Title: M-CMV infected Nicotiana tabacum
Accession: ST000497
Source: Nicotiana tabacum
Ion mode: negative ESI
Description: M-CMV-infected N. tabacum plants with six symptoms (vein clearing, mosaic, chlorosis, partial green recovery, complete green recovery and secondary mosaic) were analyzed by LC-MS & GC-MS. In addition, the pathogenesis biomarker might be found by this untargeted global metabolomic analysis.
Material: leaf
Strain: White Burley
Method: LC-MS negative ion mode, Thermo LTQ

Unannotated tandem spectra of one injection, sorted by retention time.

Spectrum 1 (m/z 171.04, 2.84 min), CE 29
Very strong, > 70 %: 170.97. Medium, 10–30 %: 153.00. Weak, ≤ 10 %: 124.94 126.00 127.07 152.07 153.90.

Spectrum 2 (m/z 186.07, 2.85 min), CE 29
Very strong, > 70 %: 166.80. Strong, 30–70 %: 123.95 124.84 146.82 147.92 165.78 167.96. Medium, 10–30 %: 91.82 92.92 141.01.

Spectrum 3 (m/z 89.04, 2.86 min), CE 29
Very strong, > 70 %: 88.67. Medium, 10–30 %: 87.69.

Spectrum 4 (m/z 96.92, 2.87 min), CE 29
Very strong, > 70 %: 96.72. Weak, ≤ 10 %: 52.79.

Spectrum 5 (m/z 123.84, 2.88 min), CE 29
Very strong, > 70 %: 61.81 79.68. Medium, 10–30 %: 123.94. Weak, ≤ 10 %: 104.92.

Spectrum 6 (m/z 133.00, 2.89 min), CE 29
Very strong, > 70 %: 132.86. Weak, ≤ 10 %: 88.87 100.87 114.78.

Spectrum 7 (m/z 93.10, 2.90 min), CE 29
Very strong, > 70 %: 92.79. Weak, ≤ 10 %: 91.77.

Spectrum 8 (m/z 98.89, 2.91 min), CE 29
Very strong, > 70 %: 98.85. Weak, ≤ 10 %: 54.76.

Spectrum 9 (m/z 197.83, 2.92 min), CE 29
Very strong, > 70 %: 180.86. Weak, ≤ 10 %: 197.90.

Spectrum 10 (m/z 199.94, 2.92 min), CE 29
Very strong, > 70 %: 182.88. Strong, 30–70 %: 181.96.

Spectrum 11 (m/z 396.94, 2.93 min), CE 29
Very strong, > 70 %: 197.91.

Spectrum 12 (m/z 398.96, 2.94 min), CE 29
Very strong, > 70 %: 197.94. Strong, 30–70 %: 199.01 200.01.

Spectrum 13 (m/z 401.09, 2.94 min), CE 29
Very strong, > 70 %: 199.91. Strong, 30–70 %: 199.12. Medium, 10–30 %: 197.99 200.93 269.06.

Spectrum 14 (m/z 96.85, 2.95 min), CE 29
Very strong, > 70 %: 96.73. Weak, ≤ 10 %: 52.75.

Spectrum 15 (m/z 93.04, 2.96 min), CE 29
Very strong, > 70 %: 92.85. Weak, ≤ 10 %: 61.90 72.90.

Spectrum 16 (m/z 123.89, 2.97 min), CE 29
Very strong, > 70 %: 61.68 79.57. Medium, 10–30 %: 123.82. Weak, ≤ 10 %: 78.63 104.82.

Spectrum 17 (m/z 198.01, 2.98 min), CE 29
Very strong, > 70 %: 180.77. Weak, ≤ 10 %: 181.96.

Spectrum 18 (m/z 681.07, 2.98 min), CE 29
Very strong, > 70 %: 519.21. Weak, ≤ 10 %: 357.11.

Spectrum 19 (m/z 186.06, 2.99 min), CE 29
Very strong, > 70 %: 166.81. Strong, 30–70 %: 123.82 124.94 146.93 147.85 165.91 167.98. Medium, 10–30 %: 91.78 140.89 146.06.

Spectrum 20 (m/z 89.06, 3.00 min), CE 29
Very strong, > 70 %: 88.67. Weak, ≤ 10 %: 58.89.

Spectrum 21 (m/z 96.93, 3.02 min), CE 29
Very strong, > 70 %: 96.68. Weak, ≤ 10 %: 51.97 52.65.

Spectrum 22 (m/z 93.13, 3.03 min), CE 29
Very strong, > 70 %: 92.85. Weak, ≤ 10 %: 91.92.

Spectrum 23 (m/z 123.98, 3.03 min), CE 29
Very strong, > 70 %: 61.77. Strong, 30–70 %: 79.76. Medium, 10–30 %: 79.09 123.93. Weak, ≤ 10 %: 104.87.

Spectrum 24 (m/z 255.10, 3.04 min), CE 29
Very strong, > 70 %: 240.00. Strong, 30–70 %: 212.07 255.05. Medium, 10–30 %: 241.12. Weak, ≤ 10 %: 211.00 213.11 237.02.

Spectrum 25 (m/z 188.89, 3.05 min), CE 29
Very strong, > 70 %: 144.76.

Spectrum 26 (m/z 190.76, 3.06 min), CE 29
Very strong, > 70 %: 146.80. Medium, 10–30 %: 145.94.

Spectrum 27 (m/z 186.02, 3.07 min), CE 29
Very strong, > 70 %: 166.81. Strong, 30–70 %: 123.83 146.86 147.84 165.96 167.89. Medium, 10–30 %: 90.93 91.86 124.85 141.02.

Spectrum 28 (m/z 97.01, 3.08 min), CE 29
Very strong, > 70 %: 96.69. Weak, ≤ 10 %: 52.66.

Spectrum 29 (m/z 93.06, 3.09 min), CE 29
Very strong, > 70 %: 92.70. Weak, ≤ 10 %: 60.80 72.01 73.89.

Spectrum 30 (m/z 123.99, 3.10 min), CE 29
Very strong, > 70 %: 61.65. Strong, 30–70 %: 79.58. Medium, 10–30 %: 123.85. Weak, ≤ 10 %: 104.72.

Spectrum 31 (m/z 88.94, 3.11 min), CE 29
Very strong, > 70 %: 88.70. Medium, 10–30 %: 87.68.

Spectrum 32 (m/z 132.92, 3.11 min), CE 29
Very strong, > 70 %: 133.01. Weak, ≤ 10 %: 87.94 114.69.

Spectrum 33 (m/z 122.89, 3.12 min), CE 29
Very strong, > 70 %: 122.82. Weak, ≤ 10 %: 58.76 59.71 77.82 92.89 94.96 102.14 103.68 104.90 106.00.

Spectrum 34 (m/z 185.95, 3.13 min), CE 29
Very strong, > 70 %: 166.95. Strong, 30–70 %: 123.88 146.95 147.97 165.93 167.96. Medium, 10–30 %: 91.86 115.85 124.90 140.93.

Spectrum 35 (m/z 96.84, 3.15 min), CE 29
Very strong, > 70 %: 96.66. Weak, ≤ 10 %: 52.67.

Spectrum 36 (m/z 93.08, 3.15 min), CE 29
Very strong, > 70 %: 92.76. Weak, ≤ 10 %: 91.85.

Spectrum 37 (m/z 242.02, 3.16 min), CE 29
Very strong, > 70 %: 224.88. Weak, ≤ 10 %: 225.91.

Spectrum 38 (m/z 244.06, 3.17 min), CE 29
Very strong, > 70 %: 226.87. Weak, ≤ 10 %: 225.84 227.93.

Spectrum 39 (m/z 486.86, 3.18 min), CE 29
Very strong, > 70 %: 242.04 243.86. Medium, 10–30 %: 243.15. Weak, ≤ 10 %: 224.89 226.93.

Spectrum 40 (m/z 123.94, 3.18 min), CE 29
Very strong, > 70 %: 61.80. Strong, 30–70 %: 79.75 123.88. Medium, 10–30 %: 79.10. Weak, ≤ 10 %: 59.78 103.92 104.86.

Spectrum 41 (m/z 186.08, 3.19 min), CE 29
Very strong, > 70 %: 166.96. Strong, 30–70 %: 124.91 146.88 147.95 167.96. Medium, 10–30 %: 91.82 115.94 123.83 141.02 165.88.

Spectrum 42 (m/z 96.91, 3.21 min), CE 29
Very strong, > 70 %: 96.62. Weak, ≤ 10 %: 52.71.

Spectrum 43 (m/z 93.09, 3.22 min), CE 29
Very strong, > 70 %: 92.78. Weak, ≤ 10 %: 71.88 72.90.

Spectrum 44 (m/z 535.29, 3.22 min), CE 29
Very strong, > 70 %: 503.19. Medium, 10–30 %: 504.21. Weak, ≤ 10 %: 517.30.

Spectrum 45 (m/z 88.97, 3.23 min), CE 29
Very strong, > 70 %: 88.77. Weak, ≤ 10 %: 75.91.

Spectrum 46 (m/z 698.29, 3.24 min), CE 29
Very strong, > 70 %: 666.37. Medium, 10–30 %: 667.33.

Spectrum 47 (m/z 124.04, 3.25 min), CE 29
Very strong, > 70 %: 61.80 79.61. Strong, 30–70 %: 123.70. Medium, 10–30 %: 104.91. Weak, ≤ 10 %: 61.16 78.77 103.79.

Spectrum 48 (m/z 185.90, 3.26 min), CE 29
Very strong, > 70 %: 166.96. Strong, 30–70 %: 146.95 147.94 165.93 168.08. Medium, 10–30 %: 90.74 91.82 123.95 140.96 145.94.

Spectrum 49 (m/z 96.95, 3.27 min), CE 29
Very strong, > 70 %: 96.72. Weak, ≤ 10 %: 52.77.

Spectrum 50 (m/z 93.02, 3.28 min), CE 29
Very strong, > 70 %: 92.82. Medium, 10–30 %: 92.05.

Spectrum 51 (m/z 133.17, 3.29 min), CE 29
Very strong, > 70 %: 132.83. Weak, ≤ 10 %: 87.90 88.71 100.91 114.80.

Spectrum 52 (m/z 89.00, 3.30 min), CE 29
Very strong, > 70 %: 88.78. Weak, ≤ 10 %: 74.93.

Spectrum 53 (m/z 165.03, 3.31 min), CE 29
Very strong, > 70 %: 136.93 146.90 148.93. Strong, 30–70 %: 100.80 120.84 132.82 164.99. Medium, 10–30 %: 92.82 101.84 134.34.

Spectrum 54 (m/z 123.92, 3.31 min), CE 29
Very strong, > 70 %: 61.72. Strong, 30–70 %: 79.57. Medium, 10–30 %: 123.84. Weak, ≤ 10 %: 104.76.

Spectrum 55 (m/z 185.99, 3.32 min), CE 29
Very strong, > 70 %: 166.81. Strong, 30–70 %: 123.77 146.88 147.96 165.93 167.96. Medium, 10–30 %: 91.88 92.73 124.90 140.92.

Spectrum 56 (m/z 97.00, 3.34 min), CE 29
Very strong, > 70 %: 96.61. Weak, ≤ 10 %: 52.72.

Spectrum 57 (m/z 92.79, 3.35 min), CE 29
Very strong, > 70 %: 92.70. Weak, ≤ 10 %: 91.77.

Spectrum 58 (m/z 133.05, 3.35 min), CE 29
Very strong, > 70 %: 132.84. Weak, ≤ 10 %: 88.90 100.86 113.88 114.85.

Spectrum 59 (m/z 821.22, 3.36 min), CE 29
Very strong, > 70 %: 698.29. Weak, ≤ 10 %: 666.41.

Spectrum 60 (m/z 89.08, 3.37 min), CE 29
Very strong, > 70 %: 88.74. Weak, ≤ 10 %: 71.00.

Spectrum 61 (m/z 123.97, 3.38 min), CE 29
Very strong, > 70 %: 61.75. Strong, 30–70 %: 79.85 123.94. Medium, 10–30 %: 79.14. Weak, ≤ 10 %: 104.95.

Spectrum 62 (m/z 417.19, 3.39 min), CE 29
Very strong, > 70 %: 173.02 187.00 246.98 261.11. Medium, 10–30 %: 125.00 248.04 262.12. Weak, ≤ 10 %: 173.99 188.12.

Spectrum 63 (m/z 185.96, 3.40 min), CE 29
Very strong, > 70 %: 166.97. Strong, 30–70 %: 123.88 146.97 148.00 166.06 168.02. Medium, 10–30 %: 91.77 92.83 124.89 140.98.

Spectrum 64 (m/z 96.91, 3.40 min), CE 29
Very strong, > 70 %: 96.72. Weak, ≤ 10 %: 52.72.

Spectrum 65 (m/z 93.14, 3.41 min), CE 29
Very strong, > 70 %: 92.76. Weak, ≤ 10 %: 63.92 89.86.

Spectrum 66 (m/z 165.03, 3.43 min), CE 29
Very strong, > 70 %: 136.91 164.99. Strong, 30–70 %: 92.89 100.86 120.92 132.81 146.96 148.83. Medium, 10–30 %: 73.72 135.92.

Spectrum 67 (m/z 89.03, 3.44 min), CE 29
Very strong, > 70 %: 88.72. Medium, 10–30 %: 87.88.

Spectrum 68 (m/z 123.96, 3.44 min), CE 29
Very strong, > 70 %: 61.81. Strong, 30–70 %: 79.78 123.95. Medium, 10–30 %: 79.17. Weak, ≤ 10 %: 104.83.

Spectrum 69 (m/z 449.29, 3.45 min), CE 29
Very strong, > 70 %: 240.90 256.94. Medium, 10–30 %: 238.93. Weak, ≤ 10 %: 242.01.

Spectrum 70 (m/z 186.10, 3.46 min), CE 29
Very strong, > 70 %: 166.93. Strong, 30–70 %: 91.79 123.91 124.91 146.94 165.95 168.07. Medium, 10–30 %: 140.88 146.21 147.96.

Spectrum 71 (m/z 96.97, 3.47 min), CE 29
Very strong, > 70 %: 96.71. Weak, ≤ 10 %: 52.67.

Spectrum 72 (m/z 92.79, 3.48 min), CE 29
Very strong, > 70 %: 92.78. Weak, ≤ 10 %: 58.93 62.02.

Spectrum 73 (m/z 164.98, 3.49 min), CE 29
Very strong, > 70 %: 136.83 146.90. Strong, 30–70 %: 120.97 132.89 148.73 165.06. Medium, 10–30 %: 73.86 92.89 100.87 135.98.

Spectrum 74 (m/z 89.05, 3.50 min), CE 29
Very strong, > 70 %: 88.81. Medium, 10–30 %: 87.87.

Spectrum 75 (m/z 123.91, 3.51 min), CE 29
Very strong, > 70 %: 61.81 79.79. Strong, 30–70 %: 123.88. Medium, 10–30 %: 79.16. Weak, ≤ 10 %: 104.88.

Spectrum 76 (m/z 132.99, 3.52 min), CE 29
Very strong, > 70 %: 132.91. Weak, ≤ 10 %: 88.78 100.90 114.73.

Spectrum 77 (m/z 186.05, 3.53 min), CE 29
Very strong, > 70 %: 167.01. Strong, 30–70 %: 123.91 124.87 146.90 147.83 166.03 167.94. Medium, 10–30 %: 91.81 92.89 141.10.

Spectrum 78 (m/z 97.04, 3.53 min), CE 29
Very strong, > 70 %: 96.73. Weak, ≤ 10 %: 52.71.

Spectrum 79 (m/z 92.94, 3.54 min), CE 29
Very strong, > 70 %: 92.82. Weak, ≤ 10 %: 60.95 61.90 72.96.

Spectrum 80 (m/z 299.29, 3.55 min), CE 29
Very strong, > 70 %: 183.06 201.01. Strong, 30–70 %: 142.94 263.18 281.21. Medium, 10–30 %: 149.04 165.09 180.94 211.10 219.11.

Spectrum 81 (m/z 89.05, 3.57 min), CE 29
Very strong, > 70 %: 88.79. Weak, ≤ 10 %: 74.90.

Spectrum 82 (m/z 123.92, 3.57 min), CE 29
Very strong, > 70 %: 61.68. Strong, 30–70 %: 79.57 123.83. Weak, ≤ 10 %: 59.72 103.97 104.79.

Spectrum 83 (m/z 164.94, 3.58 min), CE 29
Very strong, > 70 %: 136.97 146.84. Strong, 30–70 %: 132.92 148.91 164.96. Medium, 10–30 %: 73.98 74.78 92.89 100.79 148.31.

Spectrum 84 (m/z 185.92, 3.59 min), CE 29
Very strong, > 70 %: 166.80. Strong, 30–70 %: 123.85 146.83 147.90 165.92 167.98. Medium, 10–30 %: 91.72 92.79 121.79 140.79.

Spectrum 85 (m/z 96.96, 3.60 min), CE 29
Very strong, > 70 %: 96.72. Weak, ≤ 10 %: 52.82.

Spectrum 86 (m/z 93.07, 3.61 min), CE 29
Very strong, > 70 %: 92.88. Medium, 10–30 %: 92.08.

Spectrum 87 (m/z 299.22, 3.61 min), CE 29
Very strong, > 70 %: 142.81. Strong, 30–70 %: 263.11 281.16. Medium, 10–30 %: 144.06 154.87 182.88 201.00 219.14 282.13. Weak, ≤ 10 %: 164.95.

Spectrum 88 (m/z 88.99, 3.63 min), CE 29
Very strong, > 70 %: 88.68. Weak, ≤ 10 %: 59.00 74.88 75.89.

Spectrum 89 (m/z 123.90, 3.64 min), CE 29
Very strong, > 70 %: 61.71. Strong, 30–70 %: 79.69 123.87. Weak, ≤ 10 %: 78.65 104.94.

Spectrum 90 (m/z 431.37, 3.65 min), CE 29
Very strong, > 70 %: 187.00 261.13. Medium, 10–30 %: 262.11. Weak, ≤ 10 %: 124.89 188.01.

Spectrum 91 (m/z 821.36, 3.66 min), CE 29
Very strong, > 70 %: 698.28. Strong, 30–70 %: 789.35. Weak, ≤ 10 %: 517.22 666.45 790.40 803.36.

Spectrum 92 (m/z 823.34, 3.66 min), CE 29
Very strong, > 70 %: 698.44. Strong, 30–70 %: 699.35. Weak, ≤ 10 %: 700.33 789.41 790.45 803.31.

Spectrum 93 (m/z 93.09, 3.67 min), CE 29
Very strong, > 70 %: 92.76. Weak, ≤ 10 %: 62.01 72.97.

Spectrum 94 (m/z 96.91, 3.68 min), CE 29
Very strong, > 70 %: 96.68. Weak, ≤ 10 %: 52.66.

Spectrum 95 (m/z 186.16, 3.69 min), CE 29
Very strong, > 70 %: 166.81. Strong, 30–70 %: 123.78 124.92 146.79 147.90 165.96 167.79. Medium, 10–30 %: 91.85 92.82 140.99.

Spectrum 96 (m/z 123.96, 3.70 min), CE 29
Very strong, > 70 %: 61.63 79.65. Strong, 30–70 %: 123.88. Medium, 10–30 %: 104.85. Weak, ≤ 10 %: 78.84 104.08.

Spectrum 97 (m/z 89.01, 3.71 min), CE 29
Very strong, > 70 %: 88.80. Weak, ≤ 10 %: 74.93.

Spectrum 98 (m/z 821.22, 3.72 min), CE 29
Very strong, > 70 %: 698.32. Strong, 30–70 %: 656.26 803.42. Medium, 10–30 %: 657.23. Weak, ≤ 10 %: 624.37 666.41 771.43 789.27.

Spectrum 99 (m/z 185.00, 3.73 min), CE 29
Very strong, > 70 %: 165.94 166.89. Strong, 30–70 %: 140.88 145.95 146.99 184.92. Medium, 10–30 %: 90.85 121.90 148.06 164.92.

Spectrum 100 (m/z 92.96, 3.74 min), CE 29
Very strong, > 70 %: 92.69.

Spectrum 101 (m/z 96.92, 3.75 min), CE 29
Very strong, > 70 %: 96.81. Weak, ≤ 10 %: 52.72.

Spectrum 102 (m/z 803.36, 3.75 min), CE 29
Very strong, > 70 %: 771.35. Strong, 30–70 %: 772.37. Medium, 10–30 %: 727.33. Weak, ≤ 10 %: 728.44.

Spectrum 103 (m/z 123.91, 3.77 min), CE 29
Very strong, > 70 %: 61.59. Strong, 30–70 %: 79.71 123.89. Weak, ≤ 10 %: 59.84 79.04 103.81 104.93.

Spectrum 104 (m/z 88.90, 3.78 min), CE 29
Very strong, > 70 %: 88.68. Medium, 10–30 %: 87.78.

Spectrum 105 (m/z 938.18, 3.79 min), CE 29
Very strong, > 70 %: 803.32.

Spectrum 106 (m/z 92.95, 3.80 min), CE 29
Very strong, > 70 %: 92.86. Weak, ≤ 10 %: 60.91.

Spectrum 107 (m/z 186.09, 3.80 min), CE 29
Very strong, > 70 %: 166.87. Strong, 30–70 %: 123.97 146.88 147.94 165.76 167.99. Medium, 10–30 %: 91.69 92.85 125.00 140.85.

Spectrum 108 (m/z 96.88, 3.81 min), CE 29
Very strong, > 70 %: 96.80. Weak, ≤ 10 %: 52.73.

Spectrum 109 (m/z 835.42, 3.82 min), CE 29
Very strong, > 70 %: 803.29. Medium, 10–30 %: 771.46 804.34. Weak, ≤ 10 %: 772.40.

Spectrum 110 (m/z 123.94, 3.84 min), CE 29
Very strong, > 70 %: 61.78. Strong, 30–70 %: 79.69 123.86. Medium, 10–30 %: 79.03 104.87.

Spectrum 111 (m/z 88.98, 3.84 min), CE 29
Very strong, > 70 %: 88.74. Medium, 10–30 %: 87.87.

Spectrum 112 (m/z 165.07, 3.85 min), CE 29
Very strong, > 70 %: 136.92 146.89. Strong, 30–70 %: 92.79 120.92 132.83 149.00 165.06. Medium, 10–30 %: 73.78 100.85 135.94.

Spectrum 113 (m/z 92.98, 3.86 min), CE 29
Very strong, > 70 %: 92.87. Weak, ≤ 10 %: 91.73.

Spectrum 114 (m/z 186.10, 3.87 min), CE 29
Very strong, > 70 %: 166.82. Strong, 30–70 %: 123.86 124.90 146.81 147.85 165.93 167.97. Medium, 10–30 %: 121.74 122.83 140.93.

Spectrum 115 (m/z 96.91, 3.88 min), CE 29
Very strong, > 70 %: 96.66. Weak, ≤ 10 %: 52.67.

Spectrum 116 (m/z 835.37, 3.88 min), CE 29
Very strong, > 70 %: 803.34. Strong, 30–70 %: 771.47 804.36. Medium, 10–30 %: 772.40. Weak, ≤ 10 %: 712.35 727.44.

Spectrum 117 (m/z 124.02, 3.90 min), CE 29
Very strong, > 70 %: 61.79 79.67. Strong, 30–70 %: 123.91. Weak, ≤ 10 %: 59.80 78.95 104.95.

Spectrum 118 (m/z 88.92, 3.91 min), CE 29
Very strong, > 70 %: 88.78. Medium, 10–30 %: 87.85.
